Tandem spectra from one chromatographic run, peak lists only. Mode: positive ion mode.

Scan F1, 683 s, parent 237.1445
100.993 (30) / 102.035 (38) / 102.993 (37) / 105.072 (89) / 106.025 (57) / 107.083 (96) / 110.097 (40) / 112.991 (63) / 115.051 (36) / 116.057 (41) / 118.922 (100) / 120.042 (44) / 121.096 (33) / 123.078 (68) / 129.068 (34) / 133.063 (32) / 135.013 (56) / 136.883 (44) / 136.970 (29) / 139.025 (57) / 166.058 (34) / 167.048 (29)

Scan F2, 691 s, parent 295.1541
103.033 (69) / 107.084 (58) / 110.102 (81) / 111.043 (49) / 111.079 (50) / 113.056 (41) / 118.920 (46) / 119.087 (34) / 124.069 (83) / 128.970 (48) / 132.905 (45) / 133.098 (54) / 136.938 (52) / 138.915 (50) / 150.935 (37) / 153.910 (47) / 164.099 (46) / 170.910 (37) / 171.087 (42) / 184.902 (100) / 193.095 (50) / 232.010 (52)

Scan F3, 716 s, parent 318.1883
104.951 (17) / 105.071 (31) / 114.919 (15) / 117.067 (27) / 121.093 (18) / 125.095 (23) / 130.065 (100) / 131.058 (16) / 133.092 (17) / 156.008 (18) / 162.835 (16) / 172.114 (18) / 179.006 (34) / 180.903 (18) / 182.966 (19) / 184.000 (23) / 188.024 (19) / 188.067 (24) / 205.117 (22) / 209.085 (24) / 214.050 (19) / 228.043 (23)

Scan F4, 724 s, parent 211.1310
100.927 (60) / 103.009 (47) / 103.055 (41) / 105.067 (60) / 105.946 (57) / 107.086 (41) / 107.116 (31) / 109.072 (99) / 110.092 (42) / 119.088 (100) / 122.055 (63) / 122.084 (40) / 122.940 (37) / 123.964 (69) / 128.067 (62) / 131.927 (89) / 140.052 (45) / 142.073 (64) / 142.095 (39) / 150.038 (30) / 153.059 (32) / 165.119 (35)

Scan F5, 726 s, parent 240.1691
100.928 (20) / 102.029 (14) / 103.979 (12) / 105.069 (13) / 108.043 (13) / 110.094 (100) / 110.150 (11) / 111.088 (12) / 112.986 (20) / 113.969 (11) / 114.986 (15) / 117.065 (30) / 120.093 (12) / 120.958 (22) / 121.069 (18) / 123.069 (17) / 134.893 (11) / 147.014 (17) / 153.058 (16) / 155.125 (23) / 196.150 (15) / 210.114 (12)

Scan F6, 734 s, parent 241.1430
101.055 (6) / 105.069 (21) / 107.085 (11) / 108.042 (17) / 108.077 (5) / 109.066 (18) / 109.097 (13) / 110.098 (9) / 111.037 (6) / 111.063 (7) / 119.090 (7) / 121.066 (100) / 121.159 (5) / 122.065 (9) / 123.082 (12) / 133.105 (6) / 133.905 (5) / 136.999 (7) / 148.090 (5) / 155.116 (10) / 157.088 (5) / 195.145 (7)

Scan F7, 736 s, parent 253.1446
107.080 (49) / 109.061 (100) / 109.099 (44) / 110.068 (27) / 111.074 (40) / 112.951 (24) / 115.049 (41) / 115.073 (26) / 116.998 (34) / 117.072 (54) / 117.997 (56) / 119.075 (36) / 120.948 (42) / 123.045 (45) / 123.074 (66) / 127.011 (24) / 131.083 (56) / 134.891 (52) / 135.076 (24) / 137.096 (42) / 144.960 (27) / 164.998 (34)

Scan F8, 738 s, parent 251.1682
103.008 (25) / 104.057 (35) / 105.065 (49) / 107.078 (100) / 107.927 (94) / 109.064 (39) / 116.958 (27) / 116.997 (84) / 120.953 (36) / 121.060 (37) / 121.102 (38) / 123.077 (53) / 128.029 (30) / 128.056 (45) / 130.991 (42) / 132.080 (31) / 137.068 (31) / 137.097 (33) / 148.910 (45) / 159.078 (90) / 182.914 (28) / 205.073 (28)

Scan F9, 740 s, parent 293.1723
100.958 (29) / 105.071 (71) / 105.101 (20) / 109.096 (20) / 111.003 (47) / 111.044 (31) / 114.983 (19) / 116.986 (34) / 118.939 (65) / 120.045 (40) / 123.047 (45) / 123.084 (100) / 124.987 (23) / 136.930 (20) / 137.107 (37) / 139.910 (19) / 140.114 (28) / 142.072 (31) / 144.914 (25) / 145.065 (20) / 157.041 (32) / 199.139 (21)

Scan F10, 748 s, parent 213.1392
100.932 (37) / 103.052 (26) / 105.068 (47) / 105.100 (24) / 107.090 (45) / 108.087 (33) / 109.063 (89) / 111.012 (31) / 111.086 (27) / 115.028 (24) / 119.997 (32) / 120.963 (68) / 122.943 (45) / 123.081 (100) / 124.087 (33) / 145.080 (28) / 147.078 (47) / 152.054 (42) / 156.041 (25) / 160.109 (37) / 171.096 (34) / 196.049 (26)

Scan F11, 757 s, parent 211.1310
103.053 (22) / 105.031 (44) / 105.071 (98) / 107.079 (43) / 107.973 (42) / 110.953 (61) / 111.051 (23) / 114.912 (33) / 115.050 (51) / 116.994 (100) / 117.028 (26) / 119.090 (22) / 120.948 (31) / 120.996 (26) / 121.100 (56) / 123.875 (29) / 130.033 (32) / 131.929 (32) / 140.043 (25) / 166.067 (25) / 167.049 (42) / 172.080 (63)

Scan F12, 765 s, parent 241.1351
100.932 (13) / 105.067 (18) / 107.081 (5) / 108.049 (5) / 109.067 (5) / 110.093 (19) / 110.986 (6) / 113.960 (4) / 120.084 (5) / 121.056 (8) / 121.100 (16) / 122.066 (7) / 123.079 (5) / 124.084 (5) / 133.100 (5) / 135.078 (100) / 135.181 (5) / 136.083 (13) / 141.881 (5) / 156.079 (5) / 163.986 (4) / 200.092 (4)

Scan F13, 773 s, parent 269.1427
100.929 (53) / 105.064 (87) / 107.083 (37) / 109.026 (27) / 111.042 (98) / 119.085 (59) / 120.950 (28) / 121.099 (34) / 122.053 (32) / 123.077 (100) / 123.114 (41) / 126.949 (30) / 129.069 (37) / 131.079 (40) / 133.093 (32) / 134.893 (47) / 135.078 (40) / 135.894 (31) / 139.077 (87) / 144.998 (28) / 149.106 (31) / 152.906 (70)

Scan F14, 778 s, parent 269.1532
100.930 (77) / 103.046 (31) / 105.068 (59) / 109.063 (39) / 111.042 (92) / 116.998 (46) / 117.957 (33) / 119.086 (40) / 121.103 (63) / 123.080 (45) / 123.120 (33) / 124.982 (33) / 125.090 (57) / 131.077 (31) / 133.095 (53) / 134.895 (67) / 134.958 (37) / 139.079 (32) / 149.095 (49) / 152.116 (37) / 152.901 (100) / 155.090 (30)

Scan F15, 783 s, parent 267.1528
100.931 (38) / 105.068 (66) / 107.084 (31) / 108.911 (77) / 109.072 (62) / 115.050 (31) / 117.071 (39) / 120.948 (50) / 122.955 (31) / 123.082 (100) / 130.070 (46) / 132.900 (39) / 134.885 (39) / 134.973 (47) / 139.006 (37) / 143.089 (32) / 148.051 (32) / 154.061 (29) / 157.972 (35) / 175.119 (24) / 211.142 (26) / 215.827 (25)

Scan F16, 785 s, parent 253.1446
103.055 (41) / 105.069 (92) / 107.083 (55) / 109.071 (94) / 115.051 (54) / 116.996 (100) / 117.993 (34) / 118.073 (35) / 119.013 (34) / 123.081 (91) / 129.085 (34) / 134.057 (39) / 135.116 (43) / 140.043 (47) / 141.071 (59) / 144.086 (34) / 150.084 (71) / 154.897 (34) / 154.975 (50) / 163.081 (32) / 179.064 (41) / 226.056 (39)

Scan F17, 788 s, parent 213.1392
100.940 (71) / 105.026 (37) / 105.065 (68) / 108.970 (48) / 108.987 (37) / 110.101 (45) / 110.975 (40) / 111.046 (49) / 111.075 (37) / 119.082 (100) / 122.938 (48) / 123.082 (37) / 125.946 (50) / 129.064 (55) / 131.932 (71) / 133.927 (95) / 143.047 (50) / 144.078 (37) / 156.075 (37) / 184.975 (89) / 185.113 (76) / 198.119 (35)

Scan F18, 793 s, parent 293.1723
100.930 (37) / 105.065 (48) / 108.087 (59) / 109.105 (58) / 110.004 (38) / 114.992 (73) / 115.035 (100) / 116.976 (40) / 118.924 (44) / 120.087 (86) / 121.085 (65) / 122.054 (49) / 123.088 (46) / 128.867 (48) / 131.906 (35) / 136.962 (51) / 152.050 (49) / 154.073 (46) / 158.928 (54) / 168.998 (37) / 171.122 (38) / 175.083 (41)

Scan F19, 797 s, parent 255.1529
105.069 (100) / 107.078 (52) / 108.077 (21) / 109.072 (43) / 111.045 (34) / 115.050 (22) / 116.062 (23) / 118.922 (24) / 119.087 (67) / 120.956 (56) / 121.093 (22) / 122.078 (41) / 123.077 (89) / 123.107 (23) / 129.065 (45) / 136.077 (48) / 137.098 (38) / 142.062 (21) / 149.092 (24) / 171.966 (23) / 175.110 (23) / 182.104 (23)

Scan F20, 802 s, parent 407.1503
111.037 (6) / 146.053 (6) / 166.098 (22) / 172.054 (5) / 177.920 (7) / 181.025 (4) / 186.065 (9) / 213.064 (11) / 225.073 (5) / 226.090 (16) / 227.091 (7) / 254.103 (13) / 255.124 (56) / 255.215 (4) / 256.122 (16) / 283.118 (41) / 284.121 (15) / 285.143 (5) / 299.115 (100) / 299.259 (4) / 300.119 (18) / 301.129 (6)

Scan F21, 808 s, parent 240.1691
101.948 (68) / 102.943 (34) / 102.968 (53) / 103.052 (52) / 105.073 (58) / 107.084 (60) / 109.966 (51) / 110.068 (38) / 110.097 (98) / 111.099 (71) / 112.969 (47) / 114.946 (44) / 115.055 (31) / 115.980 (32) / 116.996 (35) / 120.087 (49) / 120.959 (61) / 123.080 (100) / 125.110 (85) / 126.125 (64) / 137.093 (54) / 155.116 (39)

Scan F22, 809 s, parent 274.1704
100.934 (100) / 101.061 (18) / 101.949 (29) / 102.998 (13) / 105.067 (26) / 107.047 (18) / 109.070 (15) / 111.000 (20) / 113.958 (22) / 123.082 (39) / 125.097 (14) / 129.006 (17) / 133.104 (32) / 140.962 (18) / 147.119 (30) / 149.110 (16) / 168.104 (16) / 172.104 (22) / 172.961 (70) / 174.945 (27) / 182.974 (14) / 259.177 (13)

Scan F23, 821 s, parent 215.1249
106.072 (51) / 109.059 (100) / 111.074 (41) / 112.965 (56) / 113.978 (65) / 116.045 (46) / 117.057 (76) / 119.007 (73) / 119.079 (52) / 120.090 (52) / 120.955 (68) / 121.098 (42) / 122.935 (56) / 128.060 (48) / 132.079 (88) / 133.095 (48) / 134.935 (45) / 140.951 (79) / 144.090 (69) / 145.082 (47) / 156.078 (69) / 160.110 (98)

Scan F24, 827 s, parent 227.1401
100.892 (19) / 100.937 (100) / 101.003 (16) / 104.957 (26) / 105.032 (17) / 105.068 (45) / 106.061 (15) / 107.047 (34) / 107.084 (55) / 109.061 (54) / 109.086 (18) / 112.894 (32) / 114.939 (18) / 115.052 (15) / 122.944 (17) / 123.079 (39) / 125.090 (22) / 128.066 (28) / 131.084 (26) / 132.044 (16) / 147.114 (21) / 157.915 (17)

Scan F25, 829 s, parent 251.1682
103.055 (76) / 105.025 (26) / 105.068 (37) / 106.035 (25) / 109.071 (25) / 109.104 (41) / 115.049 (29) / 116.061 (25) / 116.993 (57) / 119.081 (100) / 127.049 (29) / 133.100 (66) / 142.073 (30) / 144.052 (24) / 145.056 (23) / 148.914 (48) / 148.962 (27) / 149.053 (30) / 158.092 (33) / 160.117 (54) / 169.861 (57) / 175.101 (25)

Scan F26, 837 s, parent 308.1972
101.063 (60) / 105.030 (27) / 110.104 (14) / 113.078 (13) / 114.960 (13) / 121.063 (14) / 123.086 (37) / 127.076 (24) / 130.079 (29) / 133.098 (17) / 136.887 (22) / 139.059 (14) / 141.068 (14) / 144.914 (16) / 166.053 (21) / 171.114 (26) / 196.131 (100) / 218.044 (13) / 225.099 (15) / 232.895 (16) / 253.137 (22) / 265.072 (15)

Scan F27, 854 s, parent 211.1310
103.051 (36) / 104.973 (13) / 105.064 (14) / 106.075 (40) / 107.089 (48) / 108.089 (71) / 108.114 (21) / 109.104 (25) / 117.078 (25) / 120.950 (67) / 121.002 (15) / 121.075 (15) / 126.987 (100) / 130.067 (63) / 131.085 (18) / 131.929 (86) / 131.968 (18) / 135.077 (26) / 138.087 (59) / 152.027 (24) / 194.044 (20) / 208.111 (27)

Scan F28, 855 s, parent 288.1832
100.972 (72) / 107.083 (44) / 108.975 (38) / 109.060 (100) / 109.088 (87) / 109.115 (36) / 111.040 (49) / 112.085 (49) / 112.875 (57) / 115.984 (40) / 119.084 (61) / 121.104 (79) / 135.075 (41) / 143.966 (41) / 150.091 (37) / 152.904 (89) / 157.062 (46) / 160.965 (61) / 162.129 (78) / 174.083 (48) / 183.120 (39) / 188.902 (59)

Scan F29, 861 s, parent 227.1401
100.940 (34) / 103.053 (39) / 105.064 (48) / 107.083 (100) / 107.125 (16) / 109.068 (49) / 113.960 (25) / 115.053 (28) / 115.977 (16) / 119.088 (22) / 122.045 (31) / 123.076 (40) / 123.120 (56) / 123.155 (17) / 125.058 (23) / 132.046 (16) / 134.885 (23) / 135.078 (35) / 137.093 (23) / 157.093 (16) / 184.107 (30) / 196.113 (19)

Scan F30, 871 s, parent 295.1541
101.056 (30) / 109.064 (100) / 109.097 (57) / 111.085 (61) / 118.073 (28) / 118.930 (50) / 120.971 (49) / 122.946 (41) / 125.058 (29) / 133.092 (27) / 134.894 (43) / 136.071 (34) / 136.107 (34) / 136.929 (48) / 137.099 (27) / 144.913 (31) / 144.967 (43) / 147.093 (60) / 158.064 (31) / 163.107 (65) / 174.089 (63) / 263.056 (26)

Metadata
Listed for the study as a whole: rat, mouse
Acquired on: 6530 QTOF/MS
Preparation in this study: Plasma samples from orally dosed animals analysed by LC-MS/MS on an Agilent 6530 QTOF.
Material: plasma
Time: 1 h
Study: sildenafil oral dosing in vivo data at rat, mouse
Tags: sildenafil, in vivo, oral dosing, rat, mouse
MassIVE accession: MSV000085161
